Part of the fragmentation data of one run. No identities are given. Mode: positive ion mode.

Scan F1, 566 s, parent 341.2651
peak_mz Intensity
95.0829 7.5
97.0044 15.0
109.0995 10.7
111.0441 5.7
111.0803 6.7
149.0201 7.9
151.1489 8.2
177.1612 6.4
253.2496 5.9
263.2283 7.2
284.2602 5.6
321.2709 6.5
339.2262 9.9
341.2634 100.0

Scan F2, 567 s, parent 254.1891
peak_mz Intensity
105.0678 1.7
109.0987 1.8
120.0789 44.2
121.0820 4.2
134.0938 4.7
135.1028 8.7
169.0878 1.6
170.0951 20.9
171.1069 1.9
196.1102 20.4
197.1147 3.5
211.1350 6.2
212.1426 8.0
254.1887 100.0

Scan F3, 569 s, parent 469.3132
peak_mz Intensity
100.0854 2.3
168.1014 2.1
171.0151 2.5
172.0733 2.2
183.0128 3.3
197.0325 2.7
259.1655 2.3
265.2574 3.1
277.1517 2.4
290.1050 2.4
310.1319 2.1
425.0742 4.4
436.3298 2.2
469.3128 100.0

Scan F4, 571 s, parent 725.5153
peak_mz Intensity
97.0272 2.0
137.0535 2.0
198.9962 2.8
214.9899 6.8
217.0005 8.2
232.9964 17.9
233.9967 2.9
248.9947 4.8
267.0521 2.6
339.2578 2.4
353.2278 13.1
354.2297 4.7
409.2527 6.7
725.5185 100.0

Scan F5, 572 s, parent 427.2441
peak_mz Intensity
109.1007 2.9
137.0090 4.1
155.0168 13.8
169.0327 4.1
171.0131 44.9
172.0125 3.7
174.9720 3.6
189.0147 10.4
301.1392 9.4
302.1397 2.9
315.1190 3.8
425.2875 100.0
427.2458 8.5

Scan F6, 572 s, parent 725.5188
peak_mz Intensity
198.9870 6.6
214.9834 10.0
217.0012 8.7
232.9938 30.3
233.9978 6.2
248.9905 4.7
353.2306 12.5
354.2314 4.6
409.2503 10.5
410.2563 4.3
451.2687 7.6
469.2753 4.5
685.4251 4.6
725.5160 100.0

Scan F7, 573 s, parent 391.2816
peak_mz Intensity
119.0019 6.8
149.0238 13.6
155.0142 10.3
156.0203 8.6
171.0125 100.0
172.0131 36.9
173.0142 8.1
223.0655 8.0
225.0464 19.5
299.0634 9.1
300.0548 7.7
389.2666 11.4
389.3050 10.3
391.2790 29.2

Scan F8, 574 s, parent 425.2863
peak_mz Intensity
97.1012 1.6
149.0263 1.5
155.0181 1.9
155.0748 0.9
169.0386 1.7
171.0144 5.7
171.1437 0.9
262.0618 1.0
301.1442 1.0
315.1189 1.2
324.3219 1.0
407.2890 1.1
408.3045 1.7
425.2863 100.0

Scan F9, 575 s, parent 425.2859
peak_mz Intensity
109.0644 3.0
149.0224 2.5
152.0249 2.5
155.0188 5.0
155.0627 2.4
169.0375 3.9
171.0114 18.7
189.0133 3.7
268.0615 2.5
315.1159 9.6
315.2701 2.5
324.3263 5.5
407.2999 3.5
425.2859 100.0

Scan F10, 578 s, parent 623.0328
peak_mz Intensity
289.9417 9.9
331.9505 13.1
351.9551 7.2
393.9696 20.4
413.9769 14.6
415.9716 12.9
455.9894 22.2
457.9814 6.1
475.9932 23.4
477.9876 36.5
540.0060 100.0
541.0063 11.6
558.0176 33.6
623.0324 91.3

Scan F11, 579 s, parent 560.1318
peak_mz Intensity
223.0627 17.6
225.0585 23.0
226.0418 25.0
227.0405 39.6
285.0076 13.3
287.0038 26.4
300.0609 31.5
301.0589 29.4
302.0571 20.6
303.0564 16.0
357.0651 16.0
358.0647 23.3
359.0648 21.0
560.1299 100.0

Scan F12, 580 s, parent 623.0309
peak_mz Intensity
331.9524 12.8
351.9588 7.8
353.9567 8.1
393.9702 23.3
413.9790 14.4
415.9708 15.2
455.9853 19.8
457.9812 7.1
475.9917 27.1
477.9897 34.4
540.0074 100.0
541.0074 12.0
558.0156 38.8
623.0315 95.1

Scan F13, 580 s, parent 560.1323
peak_mz Intensity
223.0628 25.0
225.0585 61.2
226.0432 32.7
227.0408 57.6
283.0308 31.2
285.0065 27.3
285.0447 24.5
288.0056 20.8
301.0572 55.4
302.0663 21.3
357.0659 40.6
358.0641 37.1
517.2777 25.9
560.1257 100.0

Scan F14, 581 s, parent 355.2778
peak_mz Intensity
99.0410 10.8
101.0439 10.4
109.0648 8.2
111.1181 9.5
119.0480 14.7
121.1046 7.1
129.0713 10.0
133.0642 7.6
151.0775 8.0
285.0159 14.0
286.9995 9.0
308.1301 11.0
308.3347 7.4
355.2831 100.0

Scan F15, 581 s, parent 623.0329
peak_mz Intensity
331.9527 13.1
351.9613 9.6
393.9698 22.4
413.9758 12.2
415.9710 16.9
455.9891 18.7
457.9836 9.0
475.9922 26.1
477.9885 45.5
478.9889 6.4
540.0060 100.0
541.0107 15.6
558.0153 36.7
623.0330 99.4

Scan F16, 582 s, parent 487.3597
peak_mz Intensity
137.0912 1.1
146.9978 1.1
211.0298 11.9
212.0251 3.3
214.9787 1.9
227.0217 12.7
228.0203 3.6
232.9986 2.2
245.0353 2.4
247.0188 1.9
444.3463 4.0
471.3340 1.1
485.3430 1.8
487.3583 100.0

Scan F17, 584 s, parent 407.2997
peak_mz Intensity
135.1135 5.0
137.0084 15.8
152.9985 9.8
155.0188 24.2
156.0159 6.0
171.0122 100.0
172.0184 4.1
173.0084 18.2
207.0807 3.2
224.1251 5.8
362.1474 3.5
390.2746 3.2
405.1976 3.2
405.2993 3.3

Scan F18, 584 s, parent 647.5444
peak_mz Intensity
140.9651 11.2
142.9807 22.1
158.9765 90.6
159.9741 9.9
174.9711 100.0
175.9698 14.6
176.9879 10.8
181.0311 17.2
192.9854 29.5
215.0396 9.8
395.2628 66.2
396.2650 20.0
411.2634 9.5
647.5430 30.6

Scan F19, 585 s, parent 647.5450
peak_mz Intensity
140.9677 13.7
142.9836 10.6
156.9673 9.2
158.9759 61.3
174.9725 100.0
175.9721 16.2
176.9676 14.5
192.9826 24.8
211.0446 17.2
305.2436 8.8
377.2588 14.6
395.2610 53.2
396.2622 26.7
647.5449 21.6

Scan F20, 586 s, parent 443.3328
peak_mz Intensity
97.1006 2.3
118.0884 4.3
125.0971 2.9
167.0571 6.5
225.0408 2.6
227.0168 4.3
257.0602 2.8
302.7280 2.4
315.1452 3.3
342.9876 2.4
413.0690 2.6
441.2175 2.2
441.3201 4.4
443.3350 100.0

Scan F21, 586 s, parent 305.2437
peak_mz Intensity
124.1051 8.7
131.0796 10.7
146.1051 8.0
147.1134 14.8
150.9445 29.8
165.1187 8.3
193.1310 10.0
246.1619 9.2
261.1670 10.5
262.1563 8.3
264.2667 100.0
265.2739 26.8
288.2275 8.2
302.3010 9.9

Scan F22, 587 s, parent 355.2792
peak_mz Intensity
95.1152 3.7
109.0621 3.8
117.0326 4.1
119.0523 10.6
133.0656 9.3
135.0451 4.5
139.1136 6.2
193.1204 4.6
268.2952 4.2
279.2287 4.8
287.1593 5.1
293.2886 4.3
353.1473 3.8
355.2782 100.0

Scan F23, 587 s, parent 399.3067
peak_mz Intensity
95.0538 3.1
97.0623 3.1
105.0734 3.9
109.0988 3.0
129.0874 3.0
149.1312 3.9
169.0332 5.0
201.1615 3.5
225.1231 3.3
263.2279 4.0
338.2862 3.4
341.1497 3.0
397.2878 11.2
399.3075 100.0

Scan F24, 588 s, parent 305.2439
peak_mz Intensity
96.0787 5.6
109.0667 7.7
113.0596 5.2
122.0881 9.7
150.0976 5.5
150.9432 11.2
174.0922 5.2
193.1316 6.4
205.1234 6.3
261.1675 5.5
264.2677 100.0
265.2668 16.0
303.1846 5.2
305.2465 10.6

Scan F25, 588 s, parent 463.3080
peak_mz Intensity
167.0523 3.8
193.0124 5.2
209.0116 7.4
211.0258 77.6
212.0269 13.6
213.0247 12.7
225.0405 3.9
227.0211 100.0
228.0219 19.9
229.0117 10.9
245.0323 21.3
247.0145 8.1
299.0574 5.7
461.3256 6.7

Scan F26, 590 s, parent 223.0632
peak_mz Intensity
151.0216 29.5
164.9834 24.2
168.0752 27.1
169.0378 24.6
177.9501 36.3
180.1018 26.7
191.0023 42.7
192.9912 38.8
207.0329 100.0
209.0178 28.5

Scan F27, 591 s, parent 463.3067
peak_mz Intensity
193.0150 9.8
209.0095 7.8
211.0258 100.0
212.0260 16.6
213.0068 8.7
225.0479 8.1
227.0200 98.3
228.0243 19.9
229.0021 6.6
229.0216 10.5
245.0328 13.2
247.0124 6.1
249.0090 5.1
463.3078 7.7

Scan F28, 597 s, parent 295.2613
peak_mz Intensity
95.0827 19.6
107.0859 16.9
125.0672 38.5
137.0663 33.2
149.0625 11.2
193.1326 24.2
214.9994 11.9
216.0072 15.8
221.1614 42.1
222.1638 12.3
249.1586 100.0
250.1663 15.2
293.2112 17.9
293.2415 14.3

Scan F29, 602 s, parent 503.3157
peak_mz Intensity
107.0482 3.1
116.0730 3.1
211.0250 14.3
227.0187 9.9
237.1050 3.4
245.0338 4.9
418.9919 4.4
459.2646 3.2
461.2614 6.0
461.2806 6.9
462.2711 4.1
485.3130 4.4
486.3030 3.2
501.3752 100.0

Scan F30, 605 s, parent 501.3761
peak_mz Intensity
211.0240 12.5
214.9964 1.6
227.0180 5.5
229.0007 2.0
230.0599 1.6
232.9950 2.8
245.0319 1.8
299.0605 2.7
306.1183 1.5
398.2568 1.6
455.2178 1.6
461.2746 6.3
485.3145 4.3
501.3745 100.0

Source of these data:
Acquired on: maXis
Study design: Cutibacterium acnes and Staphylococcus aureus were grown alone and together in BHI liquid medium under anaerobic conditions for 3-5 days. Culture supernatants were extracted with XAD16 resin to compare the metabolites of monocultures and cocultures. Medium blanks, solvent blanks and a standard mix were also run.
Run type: blank
Method: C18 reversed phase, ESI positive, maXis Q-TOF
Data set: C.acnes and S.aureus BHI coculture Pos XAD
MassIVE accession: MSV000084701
